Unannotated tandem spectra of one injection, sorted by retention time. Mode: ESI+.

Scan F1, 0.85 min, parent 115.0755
{"m_z": [106.914, 115.076],
 "i": [14, 1000]}

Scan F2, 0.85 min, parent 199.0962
{"m_z": [100.076, 107.086, 109.065, 109.102, 111.044, 111.081, 111.117, 117.070, 121.065, 121.101, 123.044, 123.081, 125.096, 135.080, 139.039, 139.075, 140.047, 141.054, 153.091, 155.070, 163.075, 163.112, 181.049, 181.086, 181.121, 189.044, 193.948, 199.097],
 "i": [119, 129, 70, 60, 49, 383, 312, 68, 138, 79, 233, 87, 62, 515, 58, 296, 916, 128, 316, 208, 469, 86, 88, 1000, 157, 52, 71, 170]}

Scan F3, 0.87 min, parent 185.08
{"m_z": [107.086, 109.065, 110.036, 111.081, 117.980, 121.101, 125.060, 125.096, 139.039, 139.075, 139.112, 149.096, 153.054, 154.062, 167.070, 167.107, 170.057, 185.081],
 "i": [140, 80, 47, 106, 36, 120, 377, 91, 40, 227, 85, 122, 1000, 245, 71, 145, 80, 411]}

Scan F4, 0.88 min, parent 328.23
{"m_z": [133.086, 177.112, 216.110, 229.155, 239.148, 283.174],
 "i": [1000, 212, 48, 57, 69, 331]}

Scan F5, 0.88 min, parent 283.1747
{"m_z": [125.060, 133.086, 177.111, 225.110, 247.009, 247.132, 265.018, 265.109, 265.141],
 "i": [34, 1000, 123, 118, 41, 41, 217, 33, 707]}

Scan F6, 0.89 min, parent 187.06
{"m_z": [109.028, 123.080, 127.039, 141.054, 141.091, 151.075, 155.034, 187.060],
 "i": [52, 166, 403, 177, 31, 49, 1000, 50]}

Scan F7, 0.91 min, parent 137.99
{"m_z": [114.971, 137.987],
 "i": [1000, 688]}

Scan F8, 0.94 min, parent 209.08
{"m_z": [105.070, 107.086, 109.065, 109.101, 111.044, 116.966, 121.065, 121.101, 123.080, 125.059, 131.085, 133.101, 135.081, 135.117, 145.101, 149.060, 149.096, 149.132, 151.039, 151.075, 151.112, 153.091, 163.075, 163.112, 167.106, 173.096, 173.132, 177.054, 178.062, 181.086, 191.070, 191.107, 194.057, 198.923, 203.938, 209.078],
 "i": [39, 63, 86, 16, 24, 23, 36, 57, 105, 93, 15, 16, 42, 23, 57, 68, 127, 23, 85, 104, 79, 43, 41, 80, 40, 22, 43, 18, 74, 45, 23, 90, 124, 15, 51, 1000]}

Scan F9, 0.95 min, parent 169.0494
{"m_z": [109.029, 111.008, 111.044, 123.081, 125.060, 126.031, 141.054, 154.026, 169.049],
 "i": [310, 63, 53, 33, 57, 190, 1000, 78, 853]}

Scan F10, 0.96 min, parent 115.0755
{"m_z": [114.971, 115.040, 115.054, 115.076, 115.095, 115.123],
 "i": [195, 28, 26, 1000, 831, 26]}

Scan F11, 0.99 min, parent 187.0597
{"m_z": [105.070, 109.028, 109.101, 123.081, 127.039, 127.075, 141.055, 141.091, 151.075, 155.034, 169.049, 169.086, 187.060],
 "i": [92, 51, 33, 686, 432, 46, 167, 133, 214, 1000, 42, 110, 58]}

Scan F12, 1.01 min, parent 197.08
{"m_z": [109.101, 125.060, 133.101, 137.096, 151.039, 151.075, 151.112, 179.070, 179.105, 182.057, 197.080],
 "i": [45, 323, 51, 64, 1000, 84, 37, 450, 81, 31, 207]}

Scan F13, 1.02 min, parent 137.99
{"m_z": [114.971, 137.987],
 "i": [1000, 638]}

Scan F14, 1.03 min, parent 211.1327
{"m_z": [105.034, 105.070, 107.086, 109.065, 109.102, 111.081, 119.086, 123.044, 123.080, 123.117, 125.060, 125.096, 133.101, 135.080, 137.096, 140.047, 141.091, 147.080, 147.117, 149.060, 149.096, 151.076, 151.112, 153.091, 157.101, 165.091, 165.127, 169.122, 175.075, 175.112, 179.070, 182.908, 190.934, 193.085, 193.120, 200.918],
 "i": [101, 109, 134, 765, 163, 127, 153, 35, 179, 63, 78, 74, 397, 655, 64, 61, 35, 106, 93, 164, 38, 138, 364, 478, 35, 161, 66, 1000, 37, 172, 75, 71, 91, 299, 219, 371]}

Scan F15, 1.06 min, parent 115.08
{"m_z": [114.971, 115.055, 115.076, 115.095, 115.123],
 "i": [232, 33, 539, 1000, 26]}

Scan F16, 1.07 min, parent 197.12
{"m_z": [125.060, 133.101, 137.096, 151.039, 151.075, 179.070, 179.105],
 "i": [294, 31, 47, 1000, 70, 436, 59]}

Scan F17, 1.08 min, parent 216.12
{"m_z": [111.081, 135.080, 139.075, 153.091, 163.075, 181.086, 192.948, 198.149, 199.096],
 "i": [33, 70, 75, 56, 109, 1000, 122, 31, 156]}

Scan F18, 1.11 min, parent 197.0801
{"m_z": [125.060, 137.096, 151.039, 151.074, 179.070, 179.105, 197.080],
 "i": [305, 34, 1000, 48, 437, 36, 158]}

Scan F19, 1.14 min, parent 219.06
{"m_z": [119.085, 159.080, 161.097, 172.942, 190.952, 191.058, 194.944, 195.907, 195.943, 203.143, 213.954],
 "i": [33, 30, 41, 99, 86, 130, 289, 41, 1000, 123, 40]}

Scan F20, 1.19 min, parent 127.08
{"m_z": [109.029, 109.065, 109.101, 116.966],
 "i": [107, 725, 1000, 175]}

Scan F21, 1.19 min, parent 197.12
{"m_z": [125.060, 137.096, 151.039, 151.075, 179.070],
 "i": [299, 32, 1000, 51, 427]}

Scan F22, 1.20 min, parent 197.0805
{"m_z": [125.060, 137.096, 151.039, 151.075, 179.070, 197.080],
 "i": [304, 33, 1000, 49, 448, 154]}

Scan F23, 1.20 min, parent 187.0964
{"m_z": [105.070, 123.081, 133.065, 141.091, 151.075, 169.086, 187.096],
 "i": [119, 1000, 31, 134, 421, 161, 89]}

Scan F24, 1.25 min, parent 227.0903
{"m_z": [107.086, 109.065, 109.101, 111.080, 121.028, 121.101, 123.044, 123.081, 125.060, 125.096, 133.101, 135.080, 135.117, 139.075, 140.047, 149.096, 151.075, 151.112, 152.047, 155.070, 163.112, 165.055, 166.062, 167.070, 167.106, 178.062, 181.049, 181.086, 191.107, 195.065, 203.938, 209.081, 209.117, 209.153, 216.911, 227.089],
 "i": [160, 180, 146, 55, 172, 91, 90, 323, 211, 96, 88, 120, 93, 208, 301, 166, 133, 172, 111, 525, 84, 186, 212, 1000, 178, 642, 726, 283, 112, 176, 53, 706, 182, 98, 91, 571]}

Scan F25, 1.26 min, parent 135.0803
{"m_z": [105.070, 107.049, 107.086, 109.065, 113.964, 115.006, 115.054, 117.070, 119.086, 135.080],
 "i": [152, 465, 913, 72, 46, 40, 33, 140, 44, 1000]}

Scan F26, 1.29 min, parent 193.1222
{"m_z": [105.070, 107.086, 107.960, 109.101, 117.070, 118.963, 119.086, 123.081, 133.065, 133.101, 135.080, 135.117, 141.979, 147.080, 147.117, 149.023, 151.111, 157.101, 165.127, 169.973, 175.076, 175.112, 175.149, 193.121],
 "i": [142, 127, 39, 30, 33, 79, 87, 41, 104, 384, 1000, 33, 102, 78, 162, 86, 105, 32, 35, 165, 45, 244, 41, 188]}

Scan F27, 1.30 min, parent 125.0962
{"m_z": [105.070, 107.049, 107.086, 109.065, 111.044, 125.096],
 "i": [76, 24, 663, 32, 63, 1000]}

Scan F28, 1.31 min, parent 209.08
{"m_z": [107.086, 109.065, 109.101, 121.065, 121.102, 123.081, 125.060, 125.096, 131.085, 133.101, 135.080, 135.116, 145.101, 149.059, 149.096, 149.133, 151.039, 151.075, 151.112, 153.091, 163.075, 163.111, 166.062, 167.106, 173.133, 177.054, 178.062, 179.034, 181.086, 191.070, 191.106, 191.143, 194.057, 198.923, 203.938, 209.079],
 "i": [113, 86, 73, 94, 126, 235, 108, 63, 83, 93, 85, 33, 72, 88, 158, 74, 69, 122, 157, 27, 63, 119, 144, 36, 74, 83, 442, 138, 166, 73, 113, 61, 840, 89, 88, 1000]}

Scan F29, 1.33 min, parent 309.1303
{"m_z": [105.028, 209.872, 214.214, 221.028, 224.899, 225.025, 291.119, 309.130],
 "i": [22, 27, 25, 36, 43, 26, 35, 1000]}

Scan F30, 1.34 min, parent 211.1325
{"m_z": [105.034, 105.070, 107.086, 109.065, 109.101, 111.081, 119.086, 123.081, 123.117, 125.060, 133.101, 135.080, 147.080, 147.117, 149.060, 151.112, 153.091, 165.091, 165.127, 169.122, 175.111, 182.908, 190.934, 193.085, 193.122, 200.918, 211.129],
 "i": [65, 95, 146, 735, 84, 119, 70, 117, 41, 67, 376, 976, 30, 67, 94, 361, 514, 67, 68, 1000, 268, 64, 83, 108, 249, 281, 172]}

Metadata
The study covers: Homo sapiens, Felis catus
Mass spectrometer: qExactive
Method: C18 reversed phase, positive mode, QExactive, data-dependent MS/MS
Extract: 70% methanol swab extract
Data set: Fermentation Festival Samples GNPS
Accession: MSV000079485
